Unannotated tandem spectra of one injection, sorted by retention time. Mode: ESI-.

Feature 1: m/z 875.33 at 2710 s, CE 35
(828.83, 65)
(828.10, 11)
(727.82, 100)
(709.97, 22)
(668.21, 9)

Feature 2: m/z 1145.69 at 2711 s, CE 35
(1145.54, 5)
(1114.34, 6)
(1112.15, 8)
(1107.35, 9)
(1098.96, 35)
(1097.95, 15)
(1081.50, 19)
(1061.38, 7)
(1041.23, 100)

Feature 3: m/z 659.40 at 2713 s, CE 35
(615.22, 4)
(600.34, 38)
(599.32, 100)

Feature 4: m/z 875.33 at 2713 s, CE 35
(828.78, 68)
(828.10, 8)
(727.82, 100)
(710.05, 21)
(668.14, 9)

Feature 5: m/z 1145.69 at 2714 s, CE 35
(1107.92, 5)
(1106.32, 5)
(1100.52, 9)
(1099.38, 13)
(1098.65, 19)
(1097.81, 5)
(1091.91, 7)
(1082.16, 6)
(1081.39, 10)
(1077.71, 6)
(1041.15, 100)
(981.80, 5)
(939.33, 4)
(923.21, 8)
(767.76, 5)
(532.23, 5)

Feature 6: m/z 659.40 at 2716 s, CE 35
(615.26, 6)
(613.23, 5)
(600.27, 34)
(599.27, 100)

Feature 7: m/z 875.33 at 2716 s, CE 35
(828.82, 77)
(828.16, 12)
(727.80, 100)
(710.08, 24)
(668.06, 12)
(625.71, 5)

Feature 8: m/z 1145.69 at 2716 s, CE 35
(1125.46, 8)
(1101.77, 12)
(1100.01, 6)
(1098.89, 72)
(1097.72, 15)
(1096.60, 8)
(1081.41, 23)
(1077.45, 14)
(1076.33, 7)
(1041.17, 100)
(1040.03, 4)
(999.27, 5)
(996.22, 9)
(929.21, 5)
(925.19, 4)
(856.85, 8)
(767.42, 7)
(485.24, 8)

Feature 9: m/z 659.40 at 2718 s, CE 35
(615.23, 9)
(600.35, 31)
(599.37, 100)

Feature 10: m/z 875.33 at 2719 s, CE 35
(828.75, 79)
(828.06, 8)
(727.83, 100)
(709.96, 21)
(668.11, 8)
(625.79, 4)

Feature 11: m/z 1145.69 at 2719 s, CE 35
(1125.54, 5)
(1120.62, 5)
(1109.71, 5)
(1098.98, 73)
(1097.23, 12)
(1083.11, 7)
(1081.70, 10)
(1081.09, 11)
(1080.26, 4)
(1057.96, 5)
(1041.31, 100)
(993.99, 5)
(947.93, 5)
(925.14, 6)
(857.13, 9)
(833.09, 6)
(822.80, 5)

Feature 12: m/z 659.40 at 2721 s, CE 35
(615.24, 8)
(613.16, 6)
(600.34, 36)
(599.28, 100)

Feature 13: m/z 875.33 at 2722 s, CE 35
(828.71, 88)
(727.79, 100)
(710.04, 23)
(668.12, 8)
(625.77, 4)

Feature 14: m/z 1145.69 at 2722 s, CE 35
(1126.75, 15)
(1124.47, 8)
(1108.41, 5)
(1107.12, 7)
(1099.20, 55)
(1098.17, 8)
(1094.58, 8)
(1081.46, 53)
(1062.93, 5)
(1041.69, 35)
(1041.08, 100)
(1040.13, 5)
(1032.73, 6)
(1006.41, 13)
(996.54, 9)
(982.17, 8)
(965.23, 6)
(873.82, 4)
(872.41, 12)
(826.68, 4)
(804.11, 10)
(528.65, 9)

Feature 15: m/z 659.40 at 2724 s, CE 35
(615.25, 6)
(613.23, 5)
(600.43, 35)
(599.34, 100)

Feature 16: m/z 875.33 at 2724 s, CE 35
(828.82, 60)
(828.19, 22)
(727.83, 100)
(709.92, 19)
(668.21, 10)
(625.63, 5)

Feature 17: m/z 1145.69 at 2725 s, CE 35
(1127.66, 8)
(1126.85, 5)
(1126.08, 7)
(1122.80, 19)
(1106.24, 6)
(1099.27, 29)
(1098.30, 37)
(1097.61, 7)
(1085.58, 6)
(1084.66, 9)
(1081.27, 14)
(1041.19, 100)
(1021.22, 12)
(980.30, 5)
(947.48, 6)
(928.12, 6)
(857.10, 14)
(531.01, 4)

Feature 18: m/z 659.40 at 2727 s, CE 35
(615.16, 4)
(600.26, 31)
(599.29, 100)

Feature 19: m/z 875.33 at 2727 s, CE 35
(828.74, 76)
(827.94, 6)
(727.80, 100)
(710.00, 21)
(668.16, 8)

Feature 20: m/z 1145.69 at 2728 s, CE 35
(1099.44, 28)
(1098.57, 47)
(1081.68, 11)
(1041.11, 100)
(1014.50, 4)
(939.21, 5)
(857.27, 10)
(834.19, 7)

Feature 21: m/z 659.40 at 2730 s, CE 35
(615.19, 5)
(600.38, 29)
(599.27, 100)

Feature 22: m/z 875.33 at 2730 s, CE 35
(828.83, 64)
(828.19, 23)
(727.81, 100)
(709.97, 27)
(668.09, 10)

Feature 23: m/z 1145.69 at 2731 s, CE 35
(1099.08, 21)
(1098.30, 36)
(1081.46, 43)
(1041.19, 100)
(1007.57, 6)
(992.36, 4)
(857.41, 5)

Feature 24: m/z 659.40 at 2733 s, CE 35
(600.36, 31)
(599.25, 100)

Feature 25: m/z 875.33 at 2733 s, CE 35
(828.92, 56)
(828.24, 18)
(727.77, 100)
(710.08, 21)
(668.00, 8)
(625.73, 7)

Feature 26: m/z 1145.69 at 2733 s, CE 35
(1125.62, 8)
(1124.93, 9)
(1123.23, 6)
(1112.85, 5)
(1100.81, 5)
(1099.30, 40)
(1098.30, 30)
(1081.41, 20)
(1068.79, 4)
(1041.16, 100)
(1029.44, 5)
(1014.98, 4)
(992.41, 7)
(856.89, 7)
(684.35, 6)

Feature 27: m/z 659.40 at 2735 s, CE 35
(615.14, 5)
(600.30, 39)
(599.29, 100)

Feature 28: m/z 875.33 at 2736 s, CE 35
(828.86, 63)
(828.08, 13)
(727.79, 100)
(710.06, 19)
(668.15, 11)
(625.72, 4)

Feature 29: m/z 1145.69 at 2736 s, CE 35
(1132.60, 4)
(1127.11, 5)
(1109.29, 4)
(1099.49, 10)
(1098.72, 44)
(1097.85, 21)
(1081.36, 18)
(1077.24, 8)
(1062.32, 5)
(1041.17, 100)
(922.08, 5)
(582.28, 5)

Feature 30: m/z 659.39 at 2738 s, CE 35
(600.38, 29)
(599.34, 100)

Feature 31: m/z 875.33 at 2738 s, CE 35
(828.81, 73)
(828.17, 13)
(727.81, 100)
(709.92, 23)
(668.17, 10)
(625.78, 7)

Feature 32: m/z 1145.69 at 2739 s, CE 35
(1110.37, 6)
(1099.65, 13)
(1098.83, 100)
(1097.83, 32)
(1088.71, 4)
(1081.45, 35)
(1067.74, 4)
(1051.32, 10)
(1041.53, 82)
(1040.92, 85)
(992.73, 10)
(884.70, 8)
(857.61, 11)
(608.55, 5)

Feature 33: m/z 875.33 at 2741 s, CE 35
(828.72, 89)
(727.86, 100)
(710.14, 24)
(668.18, 12)
(625.76, 5)

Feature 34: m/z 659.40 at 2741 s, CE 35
(600.30, 35)
(599.34, 100)

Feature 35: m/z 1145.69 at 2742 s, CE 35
(1129.50, 5)
(1112.37, 5)
(1099.11, 55)
(1098.20, 12)
(1097.02, 7)
(1081.73, 16)
(1076.69, 6)
(1041.12, 100)
(997.00, 7)
(857.35, 5)

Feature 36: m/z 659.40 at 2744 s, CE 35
(600.27, 33)
(599.26, 100)

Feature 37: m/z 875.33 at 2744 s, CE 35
(828.85, 74)
(828.03, 10)
(727.86, 100)
(709.97, 23)
(668.21, 9)
(625.65, 4)

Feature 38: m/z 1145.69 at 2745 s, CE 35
(1126.88, 5)
(1124.80, 6)
(1121.96, 7)
(1120.15, 15)
(1108.34, 4)
(1106.46, 8)
(1098.92, 100)
(1096.97, 6)
(1081.22, 35)
(1076.51, 5)
(1051.76, 4)
(1041.22, 99)
(1040.62, 11)
(1007.21, 6)
(939.52, 6)
(922.06, 10)
(857.62, 6)
(649.23, 5)

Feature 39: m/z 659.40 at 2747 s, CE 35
(600.34, 35)
(599.30, 100)

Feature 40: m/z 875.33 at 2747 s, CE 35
(828.69, 100)
(727.91, 95)
(727.26, 11)
(710.05, 28)
(668.16, 11)
(625.82, 4)

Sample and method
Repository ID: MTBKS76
